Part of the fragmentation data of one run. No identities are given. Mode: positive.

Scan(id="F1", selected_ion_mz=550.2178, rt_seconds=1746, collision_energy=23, mz=[203.0855,541.2835,385.2468,182.1228,382.4676,455.7148,72.0070,222.0805,213.1667], intensity=[100,29,23,23,21,21,21,20,19])

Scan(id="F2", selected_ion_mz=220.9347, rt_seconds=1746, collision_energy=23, mz=[90.9765,93.0197,206.9920,196.1210], intensity=[100,20,19,17])

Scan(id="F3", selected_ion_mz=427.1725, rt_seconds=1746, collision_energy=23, mz=[427.1700,399.1143,66.8081,57.7454,136.7021,53.1333,299.8872,81.6944,92.8453,57.2385], intensity=[100,24,19,19,18,18,18,17,17,16])

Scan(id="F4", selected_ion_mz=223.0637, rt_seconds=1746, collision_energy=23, mz=[223.0642,65.8879,132.1083,61.0755], intensity=[100,15,15,14])

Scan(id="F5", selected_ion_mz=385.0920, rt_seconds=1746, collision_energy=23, mz=[385.0921,187.7865,342.0616,132.0117,239.2218,173.8884,261.1039,102.0058,121.0545], intensity=[100,19,16,16,16,15,15,14,14])

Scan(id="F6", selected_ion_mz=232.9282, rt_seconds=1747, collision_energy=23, mz=[92.0113,125.1620,215.2009], intensity=[100,98,84])

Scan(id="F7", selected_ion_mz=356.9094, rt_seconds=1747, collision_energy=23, mz=[149.0190,144.8481,196.2445,243.8430,237.2437,94.9966,263.1085], intensity=[100,91,88,88,85,84,81])

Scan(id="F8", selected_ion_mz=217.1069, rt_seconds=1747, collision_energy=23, mz=[217.1065,155.0702,76.8712,168.9945,163.1888,199.1602,135.0245], intensity=[100,22,20,20,19,19,18])

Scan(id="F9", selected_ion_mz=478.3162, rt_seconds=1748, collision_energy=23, mz=[351.8661,91.4157,61.8526,67.0130,172.4034,288.5359,56.3372,89.3441,133.0580,298.6482,64.2504,82.4532], intensity=[100,86,86,85,83,82,80,80,78,78,77,76])

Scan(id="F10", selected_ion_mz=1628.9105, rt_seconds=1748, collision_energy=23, mz=[691.1963,1592.6840,259.6476,521.3335,1457.8470,852.0407,266.9848], intensity=[100,99,97,95,94,92,92])

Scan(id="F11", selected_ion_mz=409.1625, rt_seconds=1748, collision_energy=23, mz=[409.1626,202.0656,137.1774,316.8300,320.1221], intensity=[100,52,32,27,27])

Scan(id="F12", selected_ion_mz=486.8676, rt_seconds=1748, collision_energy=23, mz=[320.3151,414.1685,252.8930,87.1037,387.7797,80.1026,120.0785], intensity=[100,89,85,81,80,80,76])

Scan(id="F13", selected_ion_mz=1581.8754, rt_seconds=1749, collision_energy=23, mz=[156.9643,1426.8075,151.8143,271.5466,217.5662,961.6100,265.5985], intensity=[100,94,88,85,84,78,75])

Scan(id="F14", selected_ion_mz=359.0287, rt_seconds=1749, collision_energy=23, mz=[54.7011,56.5245,116.8827,80.3917,79.0552,224.9768,76.7993], intensity=[100,97,94,88,88,79,78])

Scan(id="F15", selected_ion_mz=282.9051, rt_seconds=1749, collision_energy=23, mz=[157.3896,88.6394,193.4716,231.5946,139.4600,66.1449,98.9472,64.0659], intensity=[100,96,95,94,94,90,90,89])

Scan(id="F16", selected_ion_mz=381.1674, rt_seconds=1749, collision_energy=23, mz=[381.1677,202.0657,283.8035,148.9637,62.9129], intensity=[100,13,8,7,6])

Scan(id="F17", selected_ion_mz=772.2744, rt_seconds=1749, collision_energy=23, mz=[239.0954,486.5274,503.9361,81.0597,698.9280,312.2318,396.2657,349.7272,345.4247], intensity=[100,64,62,57,57,55,53,52,51])

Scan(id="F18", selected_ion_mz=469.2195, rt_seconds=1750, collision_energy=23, mz=[469.2197,220.3380,57.2285,78.7213,184.2342,81.2057,127.3706,104.7710,60.8692,212.3369,77.6491,105.0942], intensity=[100,26,26,26,25,25,25,24,24,22,22,21])

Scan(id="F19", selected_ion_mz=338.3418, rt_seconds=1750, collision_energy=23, mz=[338.3424,202.0658,155.1978,234.0364,325.1115,174.8007,60.9379,97.0193], intensity=[100,47,34,32,30,27,26,24])

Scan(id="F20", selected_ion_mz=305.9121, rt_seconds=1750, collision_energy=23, mz=[129.0075,236.0076,87.0699,62.9371,95.0180], intensity=[100,96,84,82,78])

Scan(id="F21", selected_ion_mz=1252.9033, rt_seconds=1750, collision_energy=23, mz=[351.7903,521.1944,647.0600,870.8772,526.7604,680.7109,384.2242], intensity=[100,98,98,97,88,81,77])

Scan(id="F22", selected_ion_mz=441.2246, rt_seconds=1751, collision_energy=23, mz=[441.2245,116.0325,261.0340,174.8697,98.0999,62.9747,208.1898], intensity=[100,5,4,4,4,4,4])

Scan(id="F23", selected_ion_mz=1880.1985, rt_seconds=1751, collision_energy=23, mz=[324.3426,1405.2832,188.1666,318.9658,177.6635,1605.6093,425.8554,166.3263,1514.3051,549.7957,377.0033,318.6290,153.0256,254.5041,171.6210,358.7852], intensity=[100,96,94,93,93,90,90,88,83,83,80,80,78,77,76,74])

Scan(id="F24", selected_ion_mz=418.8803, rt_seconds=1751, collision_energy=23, mz=[282.9044,128.8412,194.0698,253.0839,106.0759,188.0536,62.0595], intensity=[100,83,83,76,72,71,70])

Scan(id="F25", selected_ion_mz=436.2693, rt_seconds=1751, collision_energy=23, mz=[282.7518,372.1833,392.7917,260.1671,125.8481,245.9441,86.0480,77.9246,64.9930], intensity=[100,93,92,90,84,82,81,80,78])

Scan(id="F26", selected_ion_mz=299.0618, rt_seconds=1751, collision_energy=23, mz=[69.0608,241.2179,84.0598,136.0322,90.0408], intensity=[100,88,80,77,76])

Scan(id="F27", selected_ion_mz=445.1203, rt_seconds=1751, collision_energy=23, mz=[359.0283,278.8895,231.1277,158.1047,402.1877,111.0647], intensity=[100,67,66,65,63,62])

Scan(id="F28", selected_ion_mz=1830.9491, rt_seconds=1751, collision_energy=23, mz=[575.1492,1317.4502,414.7293,310.0612,350.4232], intensity=[100,97,96,95,86])

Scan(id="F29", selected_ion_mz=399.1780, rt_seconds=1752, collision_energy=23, mz=[399.1776,58.9486,58.9140,143.9870,374.2673], intensity=[100,3,2,2,2])

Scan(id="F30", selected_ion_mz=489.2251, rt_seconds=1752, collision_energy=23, mz=[489.2253,411.6902,128.1222,425.3719,97.1157,74.0530,229.1549,418.9933,417.8473,439.7645,151.0672,58.9290], intensity=[100,9,9,9,8,8,7,7,7,7,6,6])

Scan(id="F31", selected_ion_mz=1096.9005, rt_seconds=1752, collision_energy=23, mz=[518.7753,365.9930,1028.1235,268.7958,321.1943], intensity=[100,98,94,93,82])

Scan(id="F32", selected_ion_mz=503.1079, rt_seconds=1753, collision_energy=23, mz=[299.0621,415.0368,281.0510,167.0556,419.3214,372.4290,106.0912,58.0513,496.6856,97.0503,105.0849,108.9688], intensity=[100,70,44,34,31,29,26,26,25,25,25,24])

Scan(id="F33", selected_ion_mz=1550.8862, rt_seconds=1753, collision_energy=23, mz=[202.0887,1250.9808,454.3956,225.0237], intensity=[100,69,69,58])

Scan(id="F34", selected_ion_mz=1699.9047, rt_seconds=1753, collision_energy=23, mz=[427.0470,730.2887,158.7962,1343.9474,689.7898,181.6586,329.1787,155.8473,315.9852,166.3894], intensity=[100,98,96,94,93,90,84,82,82,77])

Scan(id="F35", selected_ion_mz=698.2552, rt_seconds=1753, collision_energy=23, mz=[295.1031,369.1229,239.0942,75.9912,79.0424,318.8601,96.1209,73.9411,192.0515], intensity=[100,88,46,45,39,39,36,35,35])

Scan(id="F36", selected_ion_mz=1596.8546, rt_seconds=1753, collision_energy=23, mz=[202.0887,1330.6172,989.6173,492.6493,228.9361], intensity=[100,70,68,67,65])

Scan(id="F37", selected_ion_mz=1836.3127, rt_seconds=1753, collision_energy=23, mz=[1817.9648,1462.1384,1753.9941,260.6083,825.5665,1098.1431,397.4053,859.4453,183.9433,436.3515,194.3930,289.2165,165.9602], intensity=[100,98,92,89,88,87,86,85,84,84,83,79,75])

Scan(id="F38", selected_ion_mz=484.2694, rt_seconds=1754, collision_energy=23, mz=[484.2744,327.2946,153.9135,382.3870], intensity=[100,86,85,78])

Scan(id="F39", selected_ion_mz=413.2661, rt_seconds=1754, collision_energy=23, mz=[413.2664,311.2039,258.0281,264.2394,112.9766], intensity=[100,18,16,16,15])

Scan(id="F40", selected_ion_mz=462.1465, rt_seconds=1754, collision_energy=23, mz=[108.4278,108.3865,411.9410,135.8664,88.7891,71.1126,82.8163,73.4577,62.1523,100.2347,295.3815,53.4367], intensity=[100,94,88,87,83,82,82,81,79,79,77,73])

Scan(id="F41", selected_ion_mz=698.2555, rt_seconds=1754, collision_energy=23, mz=[310.8288,511.1104,92.1085,645.8255,80.9477], intensity=[100,87,86,85,82])

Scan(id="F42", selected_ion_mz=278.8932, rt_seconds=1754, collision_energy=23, mz=[183.8388,70.8970,122.0554], intensity=[100,93,90])

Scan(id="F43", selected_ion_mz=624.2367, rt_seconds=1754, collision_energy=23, mz=[202.0658,257.0738,500.3671,98.0504,239.0952,227.2821,309.0887,410.9838,94.0923], intensity=[100,83,79,77,76,72,71,70,64])

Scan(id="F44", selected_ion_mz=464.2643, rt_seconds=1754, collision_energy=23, mz=[228.9359,107.9315,108.0171,203.7814,113.8494,78.0044], intensity=[100,85,79,78,77,76])

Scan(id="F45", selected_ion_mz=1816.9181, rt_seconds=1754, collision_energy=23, mz=[202.0888,1781.5896,424.7103,1566.6897,218.3165,338.8853,177.9469,861.1608,304.4857,235.1707,259.0621,152.6083,511.5807,155.5639,211.7054], intensity=[100,71,71,67,67,62,61,61,58,57,57,56,56,54,54])

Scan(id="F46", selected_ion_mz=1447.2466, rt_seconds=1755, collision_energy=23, mz=[202.0888,426.1460,1012.3892,1001.4414,274.8265,967.9994,1231.2393,619.1903,447.9879], intensity=[100,60,59,56,55,55,54,50,49])

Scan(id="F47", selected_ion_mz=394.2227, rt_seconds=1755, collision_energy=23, mz=[51.0383,366.3954,128.9121,164.7929], intensity=[100,91,84,80])

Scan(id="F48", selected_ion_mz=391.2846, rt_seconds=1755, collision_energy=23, mz=[373.8776,50.9049,76.0504,127.1545], intensity=[100,94,88,86])

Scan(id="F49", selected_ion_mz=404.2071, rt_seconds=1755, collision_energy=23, mz=[202.0888,158.8226,67.0860,153.8061,136.8378], intensity=[100,52,51,48,48])

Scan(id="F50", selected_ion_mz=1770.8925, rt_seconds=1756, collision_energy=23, mz=[202.0656,816.7340,1313.2482,506.3125,680.2111,241.8729], intensity=[100,73,62,62,61,58])

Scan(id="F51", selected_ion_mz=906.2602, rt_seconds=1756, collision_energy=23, mz=[429.0887,211.2415,590.4518,273.2273], intensity=[100,53,52,52])

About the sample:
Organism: Homo sapiens
Mass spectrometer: Thermo Orbitrap Exploris 240
Treatment: HCMV infection (TB40/E-GFP)
Time: 24 hours post infection
Material: cultured fibroblast cells
Strain: HFF-hTERT fibroblasts
Title: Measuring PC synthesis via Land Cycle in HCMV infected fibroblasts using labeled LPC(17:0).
